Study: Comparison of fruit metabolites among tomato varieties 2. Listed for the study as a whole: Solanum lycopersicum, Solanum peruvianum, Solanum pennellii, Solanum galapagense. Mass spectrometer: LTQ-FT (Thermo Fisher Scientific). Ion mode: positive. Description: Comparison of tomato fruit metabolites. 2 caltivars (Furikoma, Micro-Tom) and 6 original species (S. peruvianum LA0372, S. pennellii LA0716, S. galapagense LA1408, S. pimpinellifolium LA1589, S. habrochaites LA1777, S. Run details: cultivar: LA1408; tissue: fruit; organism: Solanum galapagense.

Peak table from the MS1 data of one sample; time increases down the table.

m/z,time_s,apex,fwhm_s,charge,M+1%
655.229,405,3.9e4,11,-,-
637.218,407,6.9e4,9,-,-
1009.346,407,5.3e4,7,-,-
649.218,407,5.1e4,7,-,-
603.153,407,3.7e4,7,-,-
543.123,407,3.2e4,7,-,-
817.282,407,2.1e4,7,-,-
1113.450,407,1.7e4,7,-,-
607.172,408,5.5e4,7,-,-
384.150,408,2.9e4,9,-,-
810.398,408,1.9e4,11,2,85
1027.382,410,3.7e4,7,-,-
263.016,410,2.5e4,11,-,-
571.225,410,2.3e4,10,-,-
589.198,410,2.3e4,9,-,-
207.159,410,1.3e4,12,-,-
330.140,412,5.9e4,12,-,-
610.273,412,1.8e4,12,-,-
811.918,412,1.4e4,9,-,-
313.113,414,5.9e4,8,-,-
356.101,415,7.9e4,6,-,-
630.170,417,8.4e4,5,-,-
620.197,417,7.1e4,8,-,-
607.208,417,4.5e4,8,-,-
361.053,418,8.3e4,8,-,-
355.123,418,6.2e4,7,-,-
366.285,418,5.5e4,5,-,-
380.032,423,8.4e4,35,-,-
213.097,425,2.2e4,39,-,-
115.087,425,2.0e4,7,-,-
198.185,427,1.2e4,8,-,-
251.069,428,3.7e4,10,-,-
325.112,430,3.5e4,43,-,-
294.263,430,2.6e4,43,-,-
195.087,430,1.5e4,17,-,-
249.206,432,5.1e4,45,-,-
811.915,433,2.8e4,34,-,-
376.029,433,1.1e4,21,-,-
198.185,435,1.6e4,18,-,-
207.159,435,1.5e4,17,-,-
609.290,440,2.7e4,58,-,-
250.038,440,2.0e4,8,-,-
195.087,440,1.4e4,13,-,-
609.258,442,1.8e4,24,-,-
206.102,443,1.4e4,14,-,-
810.373,443,1.3e4,23,-,-
308.000,443,1.1e4,36,-,-
378.024,443,1.0e4,38,-,-
115.087,445,1.2e4,29,-,-
250.209,446,1.1e4,52,-,-
230.990,448,6.0e4,6,-,-
1101.654,448,8.8e3,14,1,100
380.032,451,7.6e4,8,-,-
150.058,451,2.5e4,14,-,-
210.060,451,2.3e4,10,-,-
402.087,454,2.2e4,8,-,-
266.232,454,1.6e4,43,-,-
309.997,454,1.3e4,71,-,-
249.206,456,5.1e4,27,-,-
409.019,456,4.3e4,84,-,-
245.077,456,2.0e4,20,-,-
610.273,456,1.6e4,8,-,-
619.043,456,1.6e4,13,-,-
195.087,456,1.4e4,11,-,-
380.032,458,9.3e4,36,-,-
286.103,458,2.1e4,27,-,-
1002.939,458,1.6e4,19,-,-
425.015,458,9.2e3,14,-,-
494.065,458,9.2e3,21,-,-
377.041,459,4.4e4,105,-,-
376.041,459,1.7e4,12,-,-
437.972,459,1.5e4,50,-,-
234.061,461,9.4e4,12,-,-
407.030,461,7.0e3,14,-,-
380.043,461,5.3e3,14,-,-
1102.696,463,4.5e4,283,1,40
308.091,463,2.1e4,33,-,-
256.043,463,1.3e4,20,-,-
382.029,463,1.0e4,30,-,-
198.185,464,1.4e4,57,-,-
115.087,464,8.0e3,21,-,-
210.061,466,9.8e4,26,-,-
193.034,466,3.8e4,12,-,-
238.092,466,1.3e4,15,-,-
232.988,466,1.2e4,35,-,-
245.077,468,1.9e4,30,-,-
599.057,468,1.5e4,45,-,-
692.074,470,1.3e4,42,-,-
231.993,470,9.7e3,50,-,-
807.071,470,7.7e3,12,-,-
402.087,471,5.4e4,44,1,13
596.562,471,1.1e4,18,-,-
631.007,473,1.9e4,57,-,-
407.043,473,1.7e4,31,-,-
195.088,473,1.6e4,23,-,-
204.087,473,1.3e4,28,-,-
402.083,473,7.3e3,26,-,-
1153.167,475,1.3e4,23,2,73
788.087,475,7.8e3,11,-,-
802.310,475,7.8e3,9,-,-
377.035,475,4.4e3,16,-,-
438.980,477,3.4e4,64,-,-
404.034,477,2.9e4,31,2,30
769.114,477,2.8e4,35,-,-
786.141,477,1.4e4,32,-,-
391.284,477,1.1e4,99,-,-
193.034,478,6.4e4,23,-,-
238.092,478,1.7e4,28,-,-
305.086,478,6.5e3,12,-,-
210.061,480,8.7e4,12,1,9
385.061,480,6.3e4,16,1,15
236.184,480,2.3e4,19,-,-
596.061,480,2.2e4,37,-,-
577.088,480,2.0e4,33,-,-
604.047,480,1.1e4,26,-,-
500.048,482,3.0e4,38,-,-
1101.661,482,8.6e3,65,1,77
256.043,484,1.1e4,12,-,-
177.039,484,1.1e4,9,-,-
906.407,484,5.2e3,16,-,-
601.045,486,2.1e4,57,1,32
802.310,486,7.7e3,69,-,-
163.060,487,1.3e4,32,-,-
410.023,487,7.7e3,33,-,-
423.022,487,6.3e3,23,-,-
596.049,487,6.1e3,19,-,-
423.017,489,9.1e4,35,-,-
249.206,489,5.0e4,26,-,-
385.061,489,4.7e4,16,-,-
308.000,489,9.4e3,37,-,-
287.222,489,8.6e3,65,-,-
801.306,491,2.0e4,77,-,-
404.035,491,1.8e4,14,-,-
195.088,491,1.7e4,10,-,-
823.034,491,1.3e4,21,-,-
177.039,491,1.1e4,21,-,-
369.065,491,5.0e3,16,-,-
210.061,493,7.9e4,29,-,-
325.113,493,2.2e4,12,-,-
204.087,493,1.9e4,45,-,-
310.113,493,8.7e3,26,-,-
604.620,493,8.6e3,14,-,-
425.015,493,6.9e3,30,-,-
308.021,494,1.2e4,50,-,-
256.043,494,9.9e3,10,-,-
340.124,496,1.9e4,18,-,-
1002.440,496,9.5e3,78,-,-
143.118,496,7.7e3,29,-,-
403.091,496,4.9e3,19,-,-
590.079,498,7.9e3,17,-,-
494.066,498,7.0e3,12,-,-
619.056,499,1.2e4,49,-,-
1098.451,499,1.1e4,9,2,74
195.088,503,1.9e4,31,-,-
404.035,503,1.5e4,14,-,-
324.207,503,1.3e4,86,-,-
500.048,503,1.1e4,7,-,-
249.206,506,4.6e4,10,-,-
305.087,506,1.8e4,34,-,-
163.060,506,1.6e4,20,-,-
207.159,506,1.3e4,100,-,-
361.053,506,1.1e4,24,-,-
340.124,508,2.5e4,12,-,-
266.232,508,1.8e4,30,-,-
250.038,508,9.0e3,20,-,-
252.217,508,7.2e3,33,-,-
541.281,508,6.7e3,30,-,-
323.097,510,1.0e4,31,-,-
294.264,511,2.3e4,17,-,-
907.430,511,1.4e4,39,-,-
230.992,511,8.8e3,27,-,-
177.039,513,1.2e4,8,-,-
234.061,515,6.5e4,53,-,-
423.017,515,4.6e4,31,-,-
163.060,515,1.7e4,15,-,-
215.016,515,6.8e3,33,-,-
1003.441,515,5.9e3,29,-,-
249.208,515,3.9e3,8,-,-
210.060,516,4.1e4,7,-,-
236.184,516,2.6e4,29,-,-
329.007,516,4.7e3,10,-,-
218.066,518,2.5e4,48,-,-
235.182,518,1.4e4,17,-,-
252.217,518,1.1e4,73,-,-
398.053,518,6.0e3,8,-,-
604.621,518,5.7e3,15,-,-
239.212,518,5.1e3,25,-,-
377.041,520,4.8e4,143,-,-
385.061,520,1.4e4,10,-,-
1495.759,520,9.3e3,13,-,-
1119.726,520,7.4e3,15,-,-
235.064,521,6.1e3,18,-,-
198.185,523,1.6e4,20,-,-
308.000,523,8.5e3,20,-,-
437.972,523,6.7e3,50,-,-
210.061,526,4.6e4,8,-,-
407.043,526,8.8e3,25,-,-
380.042,526,4.3e3,35,-,-
222.097,528,5.9e3,36,-,-
234.062,528,5.1e3,31,-,-
308.091,530,5.1e4,17,-,-
236.184,530,2.8e4,21,-,-
309.998,530,1.1e4,93,-,-
810.875,530,7.5e3,35,-,-
1101.728,530,5.5e3,14,-,-
378.039,532,2.2e4,77,-,-
163.060,532,1.5e4,9,-,-
500.118,532,1.1e4,19,-,-
907.930,532,8.5e3,19,-,-
369.066,532,8.5e3,26,-,-
198.185,533,1.2e4,10,-,-
143.118,533,1.0e4,47,-,-
339.092,533,8.1e3,43,-,-
378.045,533,4.1e3,29,-,-
308.087,535,3.4e3,14,-,-
424.020,537,7.0e3,22,-,-
177.039,538,2.2e4,21,-,-
142.098,538,6.6e3,28,-,-
286.103,540,1.1e4,34,-,-
168.065,540,6.9e3,16,-,-
585.051,540,5.9e3,24,-,-
308.021,540,5.8e3,16,-,-
218.066,542,3.5e4,29,-,-
294.264,542,2.6e4,40,-,-
402.088,542,2.2e4,19,-,-
540.946,542,1.9e4,91,-,-
195.088,542,1.7e4,26,-,-
381.035,542,1.4e4,98,-,-
250.209,542,7.0e3,16,-,-
609.270,544,5.3e4,67,-,-
238.092,544,9.6e3,35,-,-
541.280,544,6.4e3,19,-,-
210.061,545,4.3e4,30,-,-
409.019,545,3.2e4,33,-,-
423.017,545,3.2e4,16,-,-
193.034,547,1.9e4,23,-,-
604.955,547,7.1e3,23,-,-
210.062,547,6.5e3,16,-,-
407.031,547,5.8e3,31,-,-
607.265,547,4.4e3,12,-,-
249.206,549,4.0e4,10,-,-
195.088,549,1.7e4,7,-,-
589.082,549,9.9e3,68,-,-
382.029,549,8.1e3,40,-,-
394.319,549,7.9e3,18,-,-
551.852,549,4.0e3,14,-,-
906.427,551,2.9e4,84,2,87
198.185,551,1.5e4,57,-,-
427.017,551,8.9e3,12,-,-
810.398,552,2.4e4,63,-,-
287.222,552,7.3e3,57,-,-
207.159,554,1.0e4,24,-,-
810.935,554,5.1e3,19,-,-
236.184,558,2.9e4,17,-,-
308.000,558,1.0e4,69,-,-
625.275,558,7.9e3,45,-,-
249.206,559,4.2e4,24,-,-
294.264,559,2.6e4,17,-,-
402.088,559,1.0e4,25,-,-
1495.763,559,8.7e3,16,-,-
391.284,561,1.0e4,35,-,-
604.621,561,8.0e3,17,-,-
168.065,561,8.0e3,16,-,-
379.043,561,3.6e3,12,-,-
1101.660,565,7.2e3,57,-,-
811.416,566,6.7e4,103,-,-
379.038,568,4.5e4,60,1,10
609.290,568,2.3e4,144,-,-
163.060,568,1.6e4,37,-,-
423.017,568,1.5e4,16,-,-
1118.720,568,1.1e4,47,-,-
204.087,570,1.6e4,30,-,-
810.375,570,1.1e4,67,1,33
394.313,570,7.3e3,18,-,-
551.853,570,7.2e3,24,-,-
377.046,570,5.6e3,31,-,-
198.097,570,5.2e3,22,-,-
207.159,572,1.2e4,36,-,-
541.280,572,8.9e3,31,-,-
376.027,572,4.8e3,18,-,-
239.212,572,4.2e3,20,-,-
142.097,572,3.8e3,14,-,-
811.917,573,2.2e4,83,-,-
810.446,573,4.3e3,13,-,-
295.267,575,5.9e3,16,-,-
1102.665,575,5.6e3,14,-,-
612.287,575,4.6e3,15,-,-
163.060,577,1.9e4,19,-,-
266.232,577,1.8e4,51,-,-
324.207,577,1.3e4,72,-,-
193.034,577,1.3e4,16,-,-
172.169,577,5.3e3,27,-,-
337.076,577,3.9e3,23,-,-
204.087,579,1.6e4,7,-,-
391.284,579,1.1e4,85,-,-
325.108,579,4.5e3,26,-,-
810.945,579,3.3e3,20,-,-
234.060,583,2.1e4,37,-,-
818.411,583,1.5e4,45,2,84
427.016,583,5.8e3,31,-,-
268.104,584,5.8e3,26,-,-
193.034,586,1.2e4,23,-,-
1140.652,586,3.5e3,15,-,-
294.264,588,2.6e4,29,1,21
281.008,588,6.4e3,18,-,-
325.113,590,3.9e4,50,1,11
810.432,590,9.8e3,62,2,89
256.081,592,4.1e4,9,-,-
810.876,592,1.0e4,45,-,-
397.056,592,8.3e3,45,-,-
541.281,592,7.9e3,19,-,-
377.036,592,6.5e3,24,-,-
238.092,594,2.3e4,9,-,-
204.087,594,2.0e4,37,-,-
235.182,594,1.4e4,12,-,-
1146.750,594,6.2e3,20,-,-
224.186,594,6.2e3,16,-,-
380.036,594,5.6e3,24,-,-
266.232,595,1.5e4,20,-,-
252.217,595,1.0e4,18,-,-
250.209,597,7.6e3,25,-,-
339.092,600,5.3e4,7,-,-
337.076,600,1.5e4,10,-,-
230.990,602,6.6e4,10,-,-
342.085,602,2.7e4,11,-,-
376.042,602,1.8e4,9,-,-
423.017,604,5.1e4,20,-,-
249.206,604,4.0e4,35,-,-
409.019,604,3.2e4,17,-,-
438.980,604,2.2e4,6,-,-
402.088,606,4.9e4,18,1,16
407.043,606,1.6e4,18,-,-
692.074,606,1.4e4,12,-,-
437.972,606,1.1e4,12,-,-
143.118,606,9.2e3,81,-,-
769.114,608,6.6e4,12,1,27
1153.166,608,6.3e4,10,2,76
1249.179,608,4.2e4,10,2,94
577.088,608,4.0e4,12,-,-
207.159,608,1.1e4,17,-,-
1101.659,610,7.5e3,20,-,-
230.992,610,6.4e3,18,-,-
500.048,612,3.0e4,16,2,40
596.061,612,2.6e4,16,-,-
599.057,612,1.0e4,14,-,-
230.990,614,6.2e4,22,-,-
404.035,614,2.5e4,18,-,-
437.972,614,1.7e4,14,-,-
409.019,616,4.2e4,14,-,-
195.088,616,1.9e4,56,-,-
601.046,616,1.8e4,12,-,-
801.306,616,1.7e4,22,1,43
308.021,616,1.6e4,8,-,-
609.270,618,5.0e4,21,-,-
198.185,618,1.6e4,52,-,-
1495.756,618,7.6e3,13,-,-
906.929,620,2.5e4,19,-,-
207.159,622,1.4e4,13,-,-
907.430,622,1.2e4,17,-,-
604.955,622,7.1e3,15,-,-
619.044,622,6.6e3,19,-,-
204.087,624,1.3e4,13,-,-
610.302,624,4.8e3,13,-,-
308.091,626,1.2e4,11,-,-
589.082,626,6.8e3,14,-,-
249.206,627,3.7e4,18,-,-
266.232,627,1.8e4,7,-,-
268.104,627,1.3e4,26,-,-
239.212,627,4.8e3,12,-,-
332.133,631,4.2e4,5,-,-
540.611,631,2.4e4,29,-,-
195.088,631,1.3e4,17,-,-
252.217,631,9.8e3,20,-,-
551.350,631,9.5e3,7,-,-
250.038,631,7.9e3,25,-,-
224.186,631,7.0e3,93,-,-
294.264,633,2.4e4,41,1,28
170.081,633,2.4e4,7,-,-
332.134,636,8.2e4,10,-,-
376.041,636,1.7e4,27,-,-
1139.649,636,8.4e3,34,-,-
1119.723,637,8.9e3,47,-,-
249.206,639,3.8e4,10,-,-
378.038,639,2.1e4,132,-,-
245.113,639,1.3e4,10,-,-
810.432,639,1.1e4,62,-,-
252.217,639,9.1e3,21,-,-
380.032,641,9.0e4,75,-,-
810.446,641,3.8e3,19,-,-
324.207,642,1.3e4,207,-,-
348.070,642,1.1e4,10,-,-
206.102,644,2.1e4,14,-,-
539.621,646,9.1e3,22,-,-
171.076,646,6.3e3,16,-,-
249.206,648,3.7e4,25,-,-
236.184,648,2.6e4,13,-,-
142.097,648,6.4e3,41,-,-
168.065,648,6.2e3,40,-,-
380.042,648,4.7e3,40,-,-
1101.726,651,3.4e3,7,-,-
